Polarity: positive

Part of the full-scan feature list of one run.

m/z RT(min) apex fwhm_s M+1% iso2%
158.004 10.85 2.3e1 9 - -
128.952 10.87 3.6e1 15 - -
115.964 10.87 2.6e1 13 - -
140.997 10.87 1.5e1 4 - -
112.519 10.87 1.4e1 4 - -
145.957 10.87 1.2e1 6 - -
1047.543 10.88 1.5e1 7 - -
112.960 10.89 1.7e1 6 - -
143.958 10.90 1.7e1 3 - -
130.969 10.92 3.1e1 26 - -
113.015 10.93 1.3e1 8 - -
241.882 10.93 1.6e1 4 - -
1046.539 10.94 2.3e1 5 - -
276.201 10.94 1.2e1 7 - -
186.957 10.95 3.3e1 3 - -
259.204 10.95 2.1e1 4 - -
643.357 10.96 1.4e1 5 - -
241.197 10.98 1.4e1 2 - -
141.962 10.98 5.1e1 8 - -
577.271 10.98 4.5e1 6 - -
130.964 10.98 2.2e1 4 - -
494.308 10.99 2.3e1 5 - -
149.135 11.00 1.2e1 6 - -
333.138 11.01 4.9e1 8 - -
128.949 11.01 2.6e1 4 - -
276.205 11.01 1.2e1 5 - -
348.140 11.02 5.0e1 7 - -
606.338 11.02 2.5e1 7 - -
135.115 11.02 1.3e1 5 - -
351.147 11.03 4.9e1 7 - -
553.424 11.03 4.5e1 7 - -
1016.522 11.03 1.5e1 4 - -
353.149 11.04 2.6e1 8 - -
337.272 11.04 2.5e1 2 - -
494.327 11.05 2.4e1 3 - -
182.981 11.05 2.4e1 4 - -
241.888 11.05 1.4e1 3 - -
100.509 11.07 3.4e1 47 - -
355.284 11.07 3.3e1 3 - -
128.954 11.07 3.3e1 4 - -
494.317 11.09 2.9e1 4 - -
432.875 11.09 2.1e1 3 - -
300.985 11.09 1.4e1 3 - -
141.959 11.10 3.7e1 6 - -
100.507 11.11 3.4e1 7 - -
184.985 11.11 3.3e1 14 - -
140.994 11.11 1.6e1 8 - -
128.952 11.12 3.3e1 22 - -
701.366 11.13 3.6e1 3 - -
355.280 11.14 4.1e1 4 - -
469.231 11.15 4.6e1 9 - -
139.989 11.15 4.0e1 10 - -
558.167 11.15 3.3e1 7 - -
110.017 11.15 3.0e1 7 - -
488.246 11.15 2.5e1 2 - -
158.006 11.15 2.3e1 11 - -
111.985 11.15 2.1e1 4 - -
527.239 11.16 4.4e1 8 - -
1009.506 11.16 2.6e1 5 54 -
300.978 11.16 1.4e1 4 - -
361.237 11.18 3.5e1 9 - -
110.020 11.18 3.2e1 11 - -
112.516 11.19 1.5e1 14 - -
165.983 11.19 1.3e1 6 - -
291.200 11.20 3.3e1 4 - -
343.225 11.20 2.0e1 4 - -
500.277 11.20 2.8e1 5 - -
577.213 11.20 1.7e1 3 - -
370.165 11.21 1.2e1 5 - -
143.958 11.22 2.1e1 7 - -
956.577 11.22 1.9e1 5 - -
619.253 11.24 5.6e1 7 - -
186.962 11.24 3.8e1 8 - -
392.183 11.24 2.1e1 4 - -
548.799 11.25 2.2e1 3 - -
526.770 11.25 1.3e1 4 - -
615.255 11.25 1.2e1 2 - -
997.623 11.26 7.2e1 4 - -
338.281 11.26 5.2e1 4 - -
287.633 11.26 5.1e1 5 - -
141.960 11.26 4.1e1 8 - -
955.575 11.26 3.4e1 8 - -
620.266 11.26 2.7e1 4 - -
1122.574 11.26 1.4e1 5 - -
562.277 11.26 3.5e1 9 - -
184.073 11.26 2.6e1 4 - -
115.970 11.26 1.8e1 4 - -
549.798 11.26 1.6e1 3 - -
288.628 11.27 3.9e1 4 - -
634.193 11.27 3.8e1 4 - -
278.622 11.27 3.0e1 4 - -
335.160 11.27 2.6e1 8 - -
602.255 11.27 2.3e1 5 - -
1057.585 11.27 1.4e1 4 - -
542.321 11.28 7.4e1 6 41 -
523.360 11.28 6.6e1 4 - -
581.278 11.28 5.9e1 3 - -
622.245 11.28 2.5e1 6 32 -
638.211 11.28 2.0e1 3 - -
1041.672 11.28 1.7e1 4 - -
605.243 11.28 1.2e1 4 - -
637.197 11.29 5.5e1 9 - -
603.247 11.29 2.9e1 3 - -
335.167 11.29 2.7e1 5 - -
1122.609 11.29 1.3e1 4 - -
548.294 11.30 6.1e1 7 - -
596.307 11.30 4.8e1 9 - -
548.789 11.30 2.9e1 4 - -
240.100 11.31 5.6e1 7 - -
453.240 11.31 3.4e1 8 - -
523.128 11.31 2.7e1 4 - -
575.258 11.31 1.7e1 6 - -
279.121 11.31 1.3e1 3 - -
502.329 11.31 3.5e1 8 - -
636.208 11.31 3.3e1 9 - -
110.018 11.31 3.3e1 22 - -
115.965 11.31 3.1e1 14 - -
547.784 11.31 2.8e1 3 - -
130.010 11.31 1.6e1 10 - -
632.203 11.32 6.7e1 6 - -
1151.518 11.32 2.0e1 7 - -
1121.530 11.32 1.6e1 4 - -
610.249 11.32 1.4e1 4 - -
1051.620 11.33 5.4e1 2 58 -
111.983 11.33 1.4e1 13 - -
561.387 11.34 4.4e1 5 - -
534.340 11.34 2.8e1 5 - -
111.517 11.34 2.4e1 5 - -
573.227 11.34 2.3e1 8 - -
309.213 11.34 1.8e1 3 - -
1148.505 11.34 1.3e1 5 - -
568.233 11.35 6.9e1 5 - -
498.318 11.35 5.8e1 4 - -
511.278 11.35 3.4e1 4 - -
553.285 11.35 2.7e1 4 - -
262.222 11.36 2.6e1 5 - -
569.233 11.37 4.2e1 6 - -
625.295 11.37 1.5e1 7 - -
113.014 11.37 1.3e1 8 - -
100.508 11.38 2.9e1 27 - -
543.774 11.38 2.8e1 5 - -
542.275 11.38 2.7e1 4 - -
407.188 11.38 2.2e1 9 - -
241.882 11.38 2.1e1 6 - -
157.999 11.38 1.6e1 4 - -
573.241 11.39 1.5e1 5 - -
538.298 11.40 6.8e1 8 - -
355.283 11.40 5.5e1 6 24 -
696.409 11.40 2.6e1 6 - -
701.381 11.42 3.6e1 3 - -
139.993 11.42 3.3e1 6 - -
128.955 11.42 2.6e1 6 - -
338.274 11.42 2.6e1 6 - -
130.968 11.42 2.2e1 9 - -
259.206 11.43 2.4e1 3 - -
112.516 11.43 1.4e1 3 - -
229.047 11.44 1.9e1 5 - -
1040.484 11.44 1.2e1 3 - -
467.116 11.45 1.4e1 4 - -
505.256 11.46 5.0e1 8 - -
469.115 11.46 1.5e1 6 - -
532.209 11.47 2.4e1 3 - -
478.099 11.47 1.8e1 5 - -
562.178 11.47 1.6e1 6 - -
267.605 11.47 1.3e1 3 - -
247.064 11.47 1.2e1 3 - -
534.212 11.48 3.7e1 7 - -
112.519 11.48 1.4e1 3 - -
140.997 11.48 1.4e1 6 - -
488.249 11.48 7.4e1 6 - -
563.181 11.48 3.2e1 7 - -
184.986 11.48 2.5e1 8 - -
470.231 11.49 3.9e1 4 - -
508.281 11.49 3.6e1 4 - -
566.193 11.49 1.2e1 4 - -
410.196 11.50 3.2e1 6 - -
392.182 11.50 3.2e1 3 - -
1065.465 11.50 1.4e1 4 - -
561.185 11.51 4.3e1 5 - -
525.772 11.51 3.5e1 4 - -
1038.465 11.51 2.3e1 5 - -
143.959 11.51 1.7e1 8 - -
288.629 11.52 4.5e1 6 - -
543.314 11.52 4.0e1 4 - -
526.263 11.52 3.9e1 5 - -
528.261 11.52 3.5e1 4 - -
577.215 11.52 2.9e1 7 - -
275.203 11.52 2.6e1 4 - -
1013.528 11.52 2.3e1 4 - -
1065.436 11.52 1.6e1 5 - -
1037.469 11.52 1.6e1 3 - -
523.344 11.53 7.3e1 5 - -
1026.608 11.53 3.8e1 2 - -
508.270 11.53 3.3e1 4 - -
1041.640 11.53 2.5e1 2 - -
541.764 11.53 2.0e1 6 - -
453.247 11.53 4.2e1 5 - -
130.968 11.53 1.9e1 5 - -
502.325 11.54 2.4e1 2 - -
289.627 11.54 2.1e1 5 - -
287.630 11.55 6.4e1 7 - -
453.239 11.55 4.2e1 8 - -
489.259 11.55 3.9e1 2 - -
240.099 11.55 3.1e1 3 - -
1079.512 11.55 1.7e1 7 - -
807.455 11.55 1.2e1 3 - -
1040.668 11.56 7.1e1 3 - -
549.299 11.56 3.6e1 4 - -
547.788 11.56 3.0e1 7 - -
575.258 11.56 1.8e1 3 - -
104.109 11.56 1.8e1 5 - -
520.887 11.56 1.7e1 5 - -
619.253 11.57 4.8e1 7 - -
574.247 11.57 2.4e1 3 - -
805.455 11.57 2.0e1 3 - -
158.002 11.57 1.7e1 4 - -
550.295 11.57 1.4e1 3 - -
546.794 11.58 7.5e1 4 - -
287.126 11.58 2.9e1 10 - -
413.216 11.58 2.1e1 2 - -
804.445 11.58 1.9e1 4 - -
575.232 11.58 1.8e1 4 - -
545.785 11.59 6.7e1 3 - -
544.780 11.59 6.3e1 5 - -
571.241 11.59 5.9e1 7 - -
581.264 11.59 2.7e1 3 - -
637.197 11.59 2.0e1 4 - -
547.362 11.60 6.8e1 3 - -
355.273 11.60 5.6e1 4 - -
635.199 11.60 4.9e1 6 - -
423.275 11.60 4.2e1 6 - -
801.933 11.60 3.4e1 3 67 -
431.195 11.60 2.2e1 5 - -
269.172 11.60 2.0e1 5 - -
634.199 11.60 1.9e1 6 - -
1085.561 11.61 2.2e1 4 - -
1149.489 11.61 2.0e1 3 - -
409.186 11.61 1.2e1 5 - -
311.029 11.62 5.7e1 3 - -
800.440 11.62 4.8e1 6 94 -
545.284 11.62 3.6e1 7 - -
1083.540 11.62 3.2e1 4 - -
405.269 11.62 3.1e1 6 - -
477.162 11.62 1.7e1 5 - -
553.280 11.63 5.1e1 4 - -
286.120 11.63 4.2e1 7 - -
130.969 11.63 2.6e1 6 - -
611.239 11.63 2.4e1 3 - -
583.407 11.63 1.7e1 9 - -
507.261 11.63 1.5e1 4 - -
279.229 11.64 3.7e1 8 - -
610.245 11.64 3.6e1 4 - -
406.179 11.64 3.0e1 5 - -
570.248 11.64 2.9e1 5 - -
799.431 11.64 2.7e1 4 85 -
1083.565 11.64 2.3e1 4 - -
1057.584 11.64 1.4e1 3 - -
584.772 11.64 1.3e1 5 - -
1059.080 11.64 1.3e1 4 - -
515.320 11.64 6.8e1 6 - -
511.254 11.64 4.1e1 6 - -
407.188 11.64 3.6e1 6 - -
128.956 11.64 2.5e1 9 - -
583.272 11.65 1.9e1 4 - -
585.265 11.65 1.9e1 5 - -
619.277 11.66 3.2e1 5 - -
313.284 11.66 2.2e1 2 - -
717.170 11.66 1.4e1 6 - -
110.018 11.69 3.1e1 5 - -
144.978 11.69 1.2e1 5 - -
331.286 11.70 2.0e1 5 - -
356.147 11.70 1.8e1 6 - -
113.016 11.70 2.3e1 5 - -
650.198 11.70 2.3e1 5 - -
335.265 11.70 1.9e1 4 - -
241.884 11.70 1.7e1 5 - -
117.959 11.71 1.3e1 6 - -
651.216 11.72 2.6e1 5 - -
140.955 11.72 1.6e1 5 - -
306.284 11.72 1.2e1 4 - -
145.960 11.72 1.2e1 5 - -
223.988 11.73 1.7e1 4 - -
158.964 11.74 7.0e1 24 - -
139.991 11.74 3.9e1 4 - -
523.282 11.76 5.2e1 9 - -
184.986 11.76 3.7e1 21 - -
165.984 11.76 1.5e1 3 - -
141.962 11.77 5.1e1 13 - -
145.954 11.77 1.9e1 10 - -
140.998 11.78 2.2e1 8 - -
1102.806 11.79 2.4e1 6 79 -
158.004 11.79 2.2e1 14 - -
110.020 11.80 3.0e1 8 - -
115.965 11.81 2.9e1 18 - -
350.156 11.81 2.5e1 3 - -
1103.554 11.81 2.5e1 3 - -
333.157 11.81 2.3e1 4 - -
165.990 11.81 1.4e1 5 - -
1102.565 11.81 1.4e1 7 - -
335.155 11.81 3.7e1 7 - -
184.989 11.82 3.1e1 8 - -
143.962 11.82 2.7e1 10 - -
145.959 11.82 1.6e1 9 - -
110.017 11.84 4.2e1 21 - -
313.275 11.84 1.9e1 6 - -
494.317 11.85 2.4e1 4 33 -
112.965 11.85 1.3e1 8 - -
113.015 11.86 2.2e1 7 - -
337.275 11.86 1.8e1 5 - -
471.250 11.86 4.7e1 3 - -
128.957 11.86 2.1e1 8 - -
130.007 11.88 1.5e1 6 - -
113.966 11.90 4.4e1 24 - -
507.270 11.91 6.5e1 5 - -
465.250 11.91 1.8e1 4 - -
141.002 11.91 1.5e1 3 - -
243.889 11.92 1.2e1 5 - -
253.044 11.92 1.8e1 7 - -
561.183 11.92 1.4e1 4 - -
100.012 11.92 1.4e1 8 - -
140.953 11.92 1.4e1 3 - -
472.251 11.93 1.7e1 2 - -
223.987 11.95 1.4e1 6 - -
143.964 11.96 3.4e1 7 - -
158.005 11.96 2.2e1 4 - -
599.424 11.96 1.4e1 5 - -
617.463 11.97 1.4e1 4 - -
112.962 11.97 1.2e1 4 - -
112.516 11.97 2.3e1 20 - -
520.336 11.97 2.0e1 10 - -
371.288 11.97 1.6e1 7 - -
140.995 11.98 1.6e1 6 - -
555.416 11.98 1.6e1 6 - -
577.396 11.99 2.6e1 7 - -
586.447 11.99 2.1e1 7 - -
533.366 12.00 5.3e1 5 44 -
140.999 12.00 1.7e1 4 - -
139.987 12.01 5.1e1 16 - -
100.509 12.01 4.4e1 20 - -
542.427 12.01 2.8e1 9 - -
261.225 12.01 1.4e1 8 - -
529.418 12.02 4.8e1 4 32 -
511.382 12.02 3.5e1 5 - -
708.312 12.02 1.7e1 5 - -
467.361 12.03 6.9e1 4 - -
322.296 12.03 3.4e1 8 - -
512.414 12.03 5.2e1 4 - -
542.417 12.03 3.8e1 5 - -
503.347 12.04 1.6e1 4 - -
158.000 12.05 1.9e1 13 - -
411.347 12.06 3.2e1 4 - -
182.963 12.06 2.7e1 3 - -
672.401 12.06 2.0e1 3 - -
292.260 12.06 1.9e1 6 - -
461.287 12.06 1.8e1 4 - -
156.985 12.06 1.4e1 2 - -
433.237 12.07 3.7e1 11 - -
143.960 12.07 2.6e1 4 - -
417.261 12.07 1.6e1 5 - -
141.970 12.08 5.1e1 6 - -
140.956 12.08 1.3e1 4 - -
113.013 12.09 2.0e1 4 - -
352.312 12.10 4.5e1 5 - -
459.330 12.11 3.6e1 9 - -
381.344 12.12 3.7e1 7 - -
140.996 12.12 3.0e1 14 - -
350.303 12.12 1.5e1 5 - -
393.325 12.13 3.8e1 7 - -
182.967 12.13 3.7e1 4 - -
128.952 12.13 2.6e1 25 - -
436.284 12.14 6.9e1 6 20 -
165.989 12.14 2.1e1 3 - -
416.303 12.14 1.9e1 14 - -
459.321 12.16 1.9e1 4 - -
415.303 12.17 6.3e1 7 - -
305.270 12.17 2.1e1 4 - -
620.431 12.17 1.6e1 4 - -
112.965 12.17 1.3e1 2 - -
394.349 12.18 5.1e1 9 - -
598.279 12.18 3.7e1 3 - -
576.411 12.18 2.4e1 4 - -
468.390 12.18 1.2e1 3 - -
349.298 12.19 5.6e1 8 - -
518.319 12.19 5.5e1 5 - -
335.263 12.19 4.3e1 3 - -
337.278 12.19 2.7e1 5 - -
117.962 12.19 1.3e1 5 - -
393.317 12.19 2.7e1 3 - -
478.328 12.19 2.1e1 5 - -
651.217 12.19 1.3e1 7 - -
297.143 12.20 4.2e1 5 - -
275.628 12.20 2.5e1 5 - -
339.289 12.20 2.0e1 5 - -
161.099 12.20 2.0e1 4 - -
372.275 12.20 1.3e1 4 - -
312.023 12.20 1.2e1 2 - -
297.649 12.20 1.2e1 4 - -
525.795 12.21 1.4e1 5 - -
158.963 12.22 4.9e1 7 - -
532.370 12.22 2.8e1 5 - -
